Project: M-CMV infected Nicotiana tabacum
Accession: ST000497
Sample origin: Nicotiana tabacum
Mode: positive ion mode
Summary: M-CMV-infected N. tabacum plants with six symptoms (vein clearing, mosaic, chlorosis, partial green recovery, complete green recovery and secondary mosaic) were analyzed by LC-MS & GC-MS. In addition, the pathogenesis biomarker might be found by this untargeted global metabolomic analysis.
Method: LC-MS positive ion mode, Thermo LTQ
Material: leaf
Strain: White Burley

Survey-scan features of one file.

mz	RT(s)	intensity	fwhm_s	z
836.8	328	2.0e4	7	-
353.4	328	2.0e4	3	-
397.5	328	1.8e4	2	-
768.7	328	1.8e4	3	-
236.4	328	1.6e4	2	-
914.0	328	1.6e4	8	-
216.2	328	1.4e4	16	-
388.2	328	1.3e4	9	-
518.6	328	5.2e4	2	-
795.7	328	4.4e4	2	1
864.8	328	3.6e4	2	-
854.9	328	2.8e4	3	1
904.5	328	2.7e4	3	-
853.7	328	2.4e4	4	-
871.7	328	2.3e4	5	-
476.4	328	2.2e4	2	-
927.8	328	1.5e4	7	-
949.6	328	1.4e4	9	-
717.7	328	4.9e4	1	-
337.4	328	3.6e4	4	-
367.3	328	3.4e4	2	-
341.3	328	2.7e4	2	-
332.3	328	2.6e4	3	-
942.9	328	1.6e4	7	-
890.0	328	1.5e4	5	-
299.2	329	6.8e4	2	-
626.9	329	3.8e4	3	-
647.2	329	2.8e4	2	-
642.5	329	2.2e4	8	-
624.8	329	2.1e4	5	1
613.3	329	2.0e4	5	-
195.1	329	1.8e4	4	-
407.4	329	1.6e4	6	-
667.3	329	1.5e4	7	-
629.2	329	6.4e4	2	-
397.2	329	6.1e4	2	-
863.7	329	5.3e4	4	-
628.3	329	5.1e4	2	-
233.3	329	5.1e4	2	-
322.8	329	5.0e4	2	-
231.3	329	3.8e4	2	-
627.3	329	3.0e4	2	-
906.3	329	2.9e4	4	-
215.3	329	2.1e4	3	-
574.6	329	1.8e4	4	-
689.9	329	1.7e4	5	-
283.3	329	1.7e4	4	-
698.9	329	1.5e4	5	-
317.5	330	5.8e4	5	-
601.3	330	5.1e4	3	-
576.8	330	4.8e4	3	-
338.2	330	4.1e4	2	-
687.7	330	2.8e4	2	-
690.6	330	2.5e4	7	-
406.5	330	2.1e4	2	-
618.4	330	1.8e4	3	-
805.8	330	1.7e4	8	-
645.7	330	1.6e4	5	-
465.3	330	1.5e4	2	-
845.7	330	6.5e4	3	-
619.5	330	5.2e4	2	-
695.8	330	5.1e4	2	-
794.5	330	5.0e4	4	-
880.8	330	3.8e4	8	-
314.2	330	3.5e4	3	-
829.9	330	3.0e4	2	-
838.6	330	2.8e4	5	1
854.6	330	2.5e4	3	-
689.7	330	2.3e4	6	-
793.6	330	2.1e4	9	-
808.7	330	1.8e4	2	-
831.8	330	1.7e4	4	-
804.8	330	1.6e4	6	-
837.7	330	1.5e4	10	-
671.7	330	1.5e4	8	-
665.9	330	1.5e4	2	-
191.2	330	1.4e4	5	-
975.7	330	1.4e4	4	-
923.1	330	1.3e4	4	-
819.7	330	6.9e4	2	1
315.6	330	5.8e4	4	-
862.8	330	3.9e4	8	-
793.9	330	3.8e4	4	-
821.8	330	3.1e4	3	1
709.7	330	3.1e4	3	1
761.8	330	2.9e4	5	-
751.8	330	2.9e4	2	1
777.8	330	2.5e4	3	1
663.7	330	2.4e4	3	-
963.9	330	2.2e4	7	1
431.5	330	1.6e4	9	-
773.7	330	1.4e4	3	-
740.4	331	6.0e4	2	1
426.3	331	4.2e4	2	-
327.4	331	4.1e4	5	-
478.4	331	3.8e4	2	-
766.6	331	3.7e4	4	-
679.7	331	3.5e4	3	1
295.1	331	3.2e4	15	-
851.9	331	3.0e4	8	-
835.5	331	3.0e4	3	-
859.7	331	2.8e4	10	-
427.3	331	2.8e4	3	-
856.4	331	2.2e4	4	1
610.2	331	2.1e4	10	1
286.4	331	2.1e4	3	-
294.3	331	2.1e4	6	-
554.9	331	2.0e4	3	-
555.9	331	1.9e4	2	-
917.6	331	1.8e4	7	-
898.7	331	1.5e4	8	-
945.6	331	1.3e4	2	-
815.8	331	6.1e4	5	-
384.4	331	5.6e4	2	-
600.7	331	4.8e4	2	-
659.6	331	4.4e4	2	1
601.7	331	4.3e4	2	-
846.8	331	4.1e4	4	-
810.6	331	3.5e4	3	1
590.6	331	3.2e4	2	1
656.7	331	2.5e4	4	1
583.4	331	2.4e4	5	-
638.6	331	2.3e4	2	-
842.0	331	1.9e4	8	-
683.6	331	1.7e4	6	-
840.8	331	1.6e4	6	-
958.6	331	1.6e4	3	-
439.5	331	1.5e4	2	-
640.6	331	1.4e4	14	-
728.1	331	1.4e4	4	-
539.5	332	4.6e4	1	-
423.4	332	3.5e4	3	-
692.7	332	3.5e4	3	-
817.8	332	3.5e4	7	-
428.3	332	2.7e4	4	-
328.3	332	2.6e4	6	-
677.0	332	2.2e4	2	-
635.6	332	2.2e4	2	-
673.5	332	2.2e4	4	-
859.1	332	2.0e4	3	-
684.9	332	1.9e4	5	-
833.2	332	1.9e4	4	-
362.4	332	1.5e4	3	-
363.3	332	1.4e4	9	-
617.6	332	1.4e4	13	-
720.5	332	1.3e4	6	-
677.7	332	7.3e4	2	1
780.1	332	5.9e4	4	-
370.3	332	5.7e4	1	-
691.7	332	4.4e4	4	-
326.3	332	4.3e4	2	-
330.4	332	3.9e4	2	-
877.8	332	3.6e4	22	-
371.3	332	3.4e4	2	-
763.8	332	3.2e4	6	-
546.6	332	2.7e4	3	-
507.6	332	2.2e4	2	-
458.4	332	2.1e4	3	-
414.4	332	1.9e4	3	-
993.0	332	1.7e4	3	1
685.7	332	1.7e4	7	-
278.4	333	4.3e4	3	-
816.9	333	3.2e4	5	-
851.6	333	3.1e4	5	-
842.5	333	2.8e4	3	-
369.6	333	2.4e4	7	-
838.1	333	2.2e4	3	-
837.1	333	2.2e4	3	-
283.4	333	1.8e4	4	-
891.8	333	1.8e4	9	-
419.6	333	1.6e4	2	-
399.5	333	1.5e4	19	-
600.1	333	3.3e4	4	-
763.5	333	1.5e4	4	-
288.2	333	2.4e4	7	-
172.3	333	2.2e4	2	-
445.5	333	2.0e4	3	-
188.2	333	1.8e4	4	-
584.7	333	1.6e4	7	-
479.6	333	1.4e4	2	-
913.8	333	1.4e4	3	-
618.6	333	1.4e4	8	-
429.4	333	1.4e4	6	-
375.4	334	5.4e4	2	-
703.7	334	4.4e4	2	1
894.8	334	2.1e4	3	-
677.7	334	4.2e4	2	-
585.6	334	2.5e4	5	-
930.6	334	1.4e4	3	-
981.9	334	1.4e4	3	1
623.6	335	1.8e4	7	-
626.7	335	4.5e4	3	-
719.7	335	3.3e4	4	1
854.1	335	2.9e4	3	-
425.5	335	2.0e4	1	-
839.5	335	1.8e4	5	-
421.6	335	1.7e4	7	-
856.8	335	1.7e4	8	-
631.3	335	1.5e4	3	-
747.3	335	1.4e4	3	-
801.8	336	4.5e4	6	1
761.3	336	4.1e4	3	1
739.8	336	1.8e4	2	-
914.6	336	1.5e4	3	1
919.8	336	1.4e4	7	-
289.3	336	7.9e4	2	-
271.3	336	5.0e4	2	-
606.6	336	1.8e4	6	-
866.7	336	1.8e4	6	-
255.2	336	1.5e4	2	-
511.5	336	1.4e4	3	-
843.7	336	5.5e4	3	1
331.6	336	3.2e4	2	-
315.3	336	2.8e4	3	-
515.5	336	2.3e4	3	1
766.7	336	1.9e4	5	-
287.0	336	1.9e4	4	-
867.6	336	1.8e4	3	-
582.4	336	1.6e4	3	-
644.7	336	1.5e4	4	-
985.2	336	1.5e4	3	-
936.2	336	1.4e4	7	-
996.9	336	1.3e4	7	-
305.1	337	7.3e4	2	-
716.6	337	6.9e4	6	-
715.8	337	5.1e4	3	-
789.8	337	4.8e4	2	1
905.9	337	4.6e4	11	-
799.7	337	4.4e4	3	1
227.0	337	4.4e4	7	-
738.7	337	3.9e4	3	-
522.6	337	3.9e4	2	-
851.8	337	3.6e4	10	-
808.7	337	3.5e4	2	-
953.8	337	3.3e4	3	-
806.3	337	3.1e4	4	-
931.8	337	2.8e4	5	-
818.7	337	2.7e4	5	-
712.5	337	2.5e4	2	-
837.7	337	2.2e4	6	-
693.7	337	2.2e4	3	-
794.6	337	2.1e4	6	-
369.4	337	2.0e4	3	-
965.7	337	1.9e4	3	1
967.8	337	1.8e4	2	-
390.5	337	1.7e4	2	-
858.6	337	1.7e4	4	-
683.9	337	1.6e4	5	-
939.4	337	1.5e4	5	-
556.7	337	1.5e4	3	-
391.2	337	7.4e4	2	1
871.8	337	6.7e4	15	1
766.1	337	5.8e4	2	-
309.3	337	5.4e4	2	-
335.3	337	5.0e4	2	-
313.3	337	5.0e4	2	-
627.9	337	5.0e4	2	-
345.4	337	4.8e4	2	-
906.6	337	4.6e4	4	-
904.7	337	4.5e4	12	-
829.8	337	4.5e4	3	1
863.8	337	4.4e4	3	-
881.8	337	4.4e4	3	1
395.4	337	3.9e4	3	-
122.2	337	3.8e4	3	-
854.9	337	3.7e4	2	1
865.8	337	3.5e4	2	-
798.5	337	3.3e4	2	-
307.5	337	3.1e4	2	-
827.9	337	3.0e4	2	1
376.5	337	3.0e4	2	-
831.8	337	3.0e4	4	1
860.7	337	2.9e4	3	-
413.4	337	2.8e4	4	-
853.8	337	2.8e4	2	-
986.5	337	2.8e4	3	1
725.8	337	2.7e4	2	-
368.6	337	2.4e4	2	-
520.5	337	2.4e4	1	-
666.1	337	2.3e4	2	-
841.6	337	2.3e4	4	-
367.5	337	2.3e4	2	-
343.5	337	2.2e4	3	-
441.4	337	2.0e4	3	-
794.8	337	2.0e4	4	-
957.5	337	2.0e4	5	1
767.4	337	2.0e4	10	1
512.5	337	2.0e4	3	-
941.8	337	1.9e4	4	1
793.5	337	1.9e4	5	-
883.7	337	1.9e4	5	-
469.6	337	1.8e4	4	-
747.8	337	1.8e4	6	-
463.3	337	1.7e4	3	-
928.1	337	1.7e4	3	1
763.1	337	1.7e4	4	-
868.0	337	1.6e4	9	-
990.8	337	1.6e4	4	-
423.7	337	1.6e4	3	-
365.5	337	1.6e4	4	-
730.6	337	1.5e4	7	-
812.6	337	1.5e4	6	1
526.5	337	1.5e4	4	-
418.6	337	1.5e4	2	-
549.5	337	1.4e4	2	-
991.8	338	7.3e4	3	1
346.2	338	7.1e4	5	-
380.4	338	5.3e4	2	-
429.5	338	4.6e4	2	-
385.5	338	4.1e4	2	-
825.6	338	3.3e4	2	1
297.3	338	3.3e4	3	-
930.0	338	3.1e4	2	-
586.4	338	3.0e4	1	1
791.8	338	2.9e4	9	-
424.4	338	2.9e4	3	-
787.8	338	2.8e4	4	1
454.6	338	2.7e4	1	-
975.4	338	2.7e4	6	-
476.6	338	2.6e4	3	-
896.8	338	2.6e4	4	-
341.4	338	2.5e4	2	-
893.8	338	2.5e4	14	-
541.4	338	2.3e4	2	-
293.3	338	2.3e4	3	-
836.7	338	2.2e4	17	-
281.3	338	2.1e4	3	-
425.5	338	1.8e4	2	-
728.0	338	1.7e4	3	-
943.9	338	1.6e4	6	-
944.8	338	1.6e4	2	-
918.6	338	1.5e4	3	-
559.9	338	1.5e4	5	-
683.3	338	1.5e4	4	-
292.3	338	6.6e4	2	-
336.4	338	4.2e4	2	-
805.0	338	1.6e4	5	-
342.4	338	1.6e4	6	-
840.4	338	1.4e4	9	-
985.7	338	1.4e4	5	-
160.4	339	2.7e4	5	-
792.5	339	1.9e4	8	-
443.6	339	7.3e4	2	-
731.6	339	5.2e4	2	1
330.3	339	3.6e4	4	-
311.4	339	3.2e4	2	-
726.6	339	2.3e4	4	-
870.9	339	2.0e4	3	-
394.4	339	1.8e4	6	-
905.4	339	1.8e4	3	-
775.9	339	1.8e4	2	-
270.5	339	7.3e4	2	-
743.7	339	6.3e4	3	1
449.6	339	6.2e4	3	1
350.3	339	3.3e4	4	-
874.7	339	2.9e4	8	-
522.6	339	2.7e4	2	-
355.5	339	2.3e4	6	-
291.2	339	2.0e4	2	-
984.4	339	1.7e4	4	-
728.5	339	1.4e4	6	-
272.3	340	4.0e4	4	-
427.4	340	3.3e4	3	-
854.2	340	2.5e4	3	-
538.2	340	6.6e4	3	1
339.4	340	2.7e4	3	-
610.2	341	1.6e4	11	-
412.3	341	7.7e4	3	-
806.7	341	7.0e4	5	1
906.1	341	4.3e4	7	-
323.4	341	3.1e4	2	-
989.8	341	2.5e4	13	-
983.6	341	1.8e4	2	1
349.4	342	4.8e4	2	-
758.7	342	2.8e4	3	-
824.7	342	2.4e4	3	-
912.7	342	2.4e4	10	-
585.4	342	2.0e4	3	1
669.6	342	1.9e4	5	-
770.9	342	1.7e4	2	-
883.1	342	1.6e4	2	-
460.4	342	1.6e4	3	-
171.2	342	1.6e4	15	-
948.8	342	1.5e4	3	-
300.4	342	4.5e4	2	-
381.4	342	2.6e4	3	1
322.4	342	2.3e4	3	-
567.6	342	2.1e4	3	-
584.5	342	2.1e4	2	-
892.0	343	1.8e4	5	-
864.6	343	1.4e4	7	1
930.9	343	1.3e4	4	-
824.3	343	5.1e4	3	-
835.1	343	3.2e4	3	-
905.1	343	2.8e4	3	-
599.6	343	2.4e4	5	-
607.5	343	2.0e4	2	-
782.2	343	1.5e4	4	-
671.5	343	1.4e4	3	-
832.1	343	6.8e4	5	1
